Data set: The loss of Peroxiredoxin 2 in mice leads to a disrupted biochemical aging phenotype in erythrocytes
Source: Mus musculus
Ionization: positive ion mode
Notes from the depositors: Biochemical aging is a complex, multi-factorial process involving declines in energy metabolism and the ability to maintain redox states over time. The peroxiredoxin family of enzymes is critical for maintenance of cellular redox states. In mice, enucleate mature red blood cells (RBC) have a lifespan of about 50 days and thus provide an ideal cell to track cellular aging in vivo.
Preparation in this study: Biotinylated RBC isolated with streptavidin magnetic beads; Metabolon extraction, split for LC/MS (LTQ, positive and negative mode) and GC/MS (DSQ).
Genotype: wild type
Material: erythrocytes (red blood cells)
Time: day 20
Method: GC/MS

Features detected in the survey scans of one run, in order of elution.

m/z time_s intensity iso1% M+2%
215.0 602 2.0e5 - -
77.0 602 1.9e5 - -
58.1 602 1.9e5 - -
102.1 602 1.9e5 - -
91.1 602 1.8e5 - -
203.1 602 1.8e5 - -
213.3 602 1.7e5 - -
160.1 602 1.7e5 20 -
57.2 602 1.7e5 - -
61.2 602 1.5e5 - -
328.2 602 1.4e5 36 -
222.9 602 1.3e5 - -
86.1 602 1.3e5 - -
189.1 602 1.1e5 - -
90.2 602 1.1e5 - -
196.2 602 9.8e4 21 -
124.2 602 9.7e4 - -
118.1 602 8.9e4 - -
190.1 602 8.5e4 - -
87.1 602 8.3e4 - -
128.1 602 8.3e4 - -
93.2 602 8.1e4 - -
88.2 602 6.4e4 - -
239.1 602 6.4e4 - -
66.2 602 6.1e4 - -
297.5 602 6.1e4 - -
145.7 603 1.8e5 - -
212.9 603 1.6e5 - -
99.2 603 1.5e5 - -
57.0 603 1.2e5 - -
60.1 603 1.0e5 - -
56.1 603 8.7e4 - -
159.2 603 7.6e4 - -
144.6 603 7.6e4 - -
265.1 604 2.3e5 27 29
280.2 604 1.4e5 - -
279.6 605 6.5e4 - -
221.2 605 6.1e4 - -
133.0 605 6.5e4 - -
72.5 607 1.9e5 - -
66.2 607 9.1e4 - -
361.1 607 7.5e4 - -
229.4 607 6.0e4 - -
257.2 607 2.3e5 29 19
71.5 607 6.6e4 - -
74.1 607 9.1e4 - -
273.2 607 7.9e4 - -
146.4 607 7.5e4 - -
204.3 607 6.1e4 - -
148.2 608 6.1e4 - -
174.2 608 2.2e5 - -
200.2 608 6.8e4 - -
143.2 608 6.7e4 - -
175.2 608 6.3e4 - -
96.1 609 6.2e4 - -
256.2 610 6.3e4 - -
157.1 610 1.1e5 - -
206.1 611 6.6e4 - -
77.1 612 8.2e4 - -
96.1 612 6.7e4 - -
191.1 613 7.0e4 - -
96.3 614 7.7e4 - -
206.7 615 1.9e5 - -
193.2 615 6.4e4 - -
146.5 618 1.0e5 - -
148.2 618 8.5e4 - -
77.1 618 8.9e4 - -
281.1 619 1.3e5 30 -
131.1 620 7.7e4 - -
209.1 620 8.6e4 - -
72.1 620 8.4e4 - -
75.1 620 2.0e5 - -
129.0 620 8.7e4 - -
117.1 620 8.3e4 - -
206.6 621 1.3e5 - -
285.4 621 1.0e5 - -
55.1 621 7.1e4 - -
74.2 622 7.5e4 - -
206.2 622 9.0e4 - -
193.2 623 6.3e4 - -
74.7 623 6.8e4 - -
208.1 624 1.1e5 - -
281.1 625 1.3e5 - -
405.0 625 1.3e5 43 -
72.2 625 9.6e4 - -
253.2 625 7.2e4 - -
327.0 625 2.3e5 29 -
146.3 625 8.0e4 - -
343.0 625 6.3e4 - -
156.2 626 1.0e5 - -
206.5 627 1.2e5 - -
149.2 627 1.2e5 - -
208.2 628 1.0e5 - -
96.1 629 6.7e4 - -
132.6 629 6.3e4 - -
519.4 631 5.9e4 41 -
428.2 631 8.1e4 - -
518.3 631 8.0e4 - -
72.1 632 1.3e5 - -
208.1 632 1.5e5 - -
69.1 634 7.1e4 - -
96.0 635 6.7e4 - -
191.0 636 8.6e4 - -
79.2 636 8.0e4 - -
134.1 636 7.6e4 - -
55.2 637 1.9e5 - -
89.7 637 1.5e5 - -
65.0 637 1.4e5 - -
77.0 637 1.3e5 - -
104.1 637 1.2e5 - -
71.1 637 1.1e5 - -
85.2 637 8.3e4 - -
56.3 637 7.3e4 - -
148.5 637 7.0e4 - -
103.1 637 6.9e4 - -
119.0 637 6.6e4 - -
69.1 637 1.1e5 - -
247.4 637 1.1e5 - -
89.1 637 7.8e4 - -
106.1 637 7.8e4 - -
56.1 637 7.3e4 - -
117.1 637 6.3e4 - -
72.3 637 6.0e4 - -
209.1 637 6.5e4 - -
73.2 641 1.6e5 - -
96.1 641 8.0e4 - -
208.2 642 1.3e5 - -
280.8 643 7.3e4 - -
127.9 644 2.6e5 - -
115.1 644 1.6e5 - -
114.1 644 1.4e5 - -
200.2 644 1.3e5 - -
86.2 644 1.1e5 - -
69.1 644 1.0e5 - -
146.1 644 1.0e5 - -
77.0 644 9.2e4 - -
132.3 644 8.9e4 - -
155.2 644 8.5e4 - -
83.2 644 6.9e4 - -
72.1 644 2.3e5 - -
100.0 644 2.2e5 - -
154.2 644 1.9e5 - -
59.1 644 1.9e5 10 11
173.3 644 1.5e5 - -
228.3 644 1.3e5 - -
129.2 644 1.3e5 - -
131.2 644 1.1e5 - -
102.1 644 1.0e5 - -
133.1 644 9.3e4 - -
214.1 644 8.5e4 - -
130.1 644 8.5e4 - -
191.2 644 7.8e4 - -
112.1 644 7.4e4 - -
202.3 644 7.3e4 - -
57.2 644 7.0e4 - -
229.2 644 6.0e4 - -
218.2 645 7.4e4 - -
55.1 645 6.9e4 - -
117.0 645 6.0e4 - -
209.1 647 9.1e4 - -
282.2 647 6.4e4 - -
205.9 647 6.9e4 - -
55.2 648 8.0e4 - -
117.1 648 7.0e4 - -
206.7 648 2.6e5 - -
146.3 648 6.9e4 - -
74.7 651 8.2e4 - -
281.2 652 1.0e5 - -
129.1 653 6.0e4 - -
117.1 653 8.1e4 - -
96.2 653 6.8e4 - -
72.4 655 8.5e4 - -
72.5 657 1.1e5 - -
77.1 657 8.4e4 - -
148.1 658 7.4e4 - -
149.1 658 1.5e5 - -
146.7 659 1.3e5 - -
209.2 659 6.6e4 - -
204.3 660 8.2e4 - -
208.3 661 7.7e4 - -
72.8 662 1.7e5 - -
132.8 662 6.4e4 - -
209.2 664 8.0e4 19 -
282.2 665 6.1e4 - -
96.0 666 6.7e4 - -
72.7 667 1.3e5 - -
191.0 667 7.7e4 - -
217.1 668 7.9e4 - -
74.0 668 6.9e4 - -
72.3 668 7.4e4 - -
204.4 669 6.6e4 - -
193.1 670 6.0e4 - -
96.1 670 6.7e4 - -
282.1 670 6.1e4 - -
133.0 671 6.3e4 - -
148.2 671 6.1e4 - -
209.1 672 9.7e4 - -
59.2 673 7.4e4 - -
74.1 673 7.1e4 - -
206.3 673 1.3e5 - -
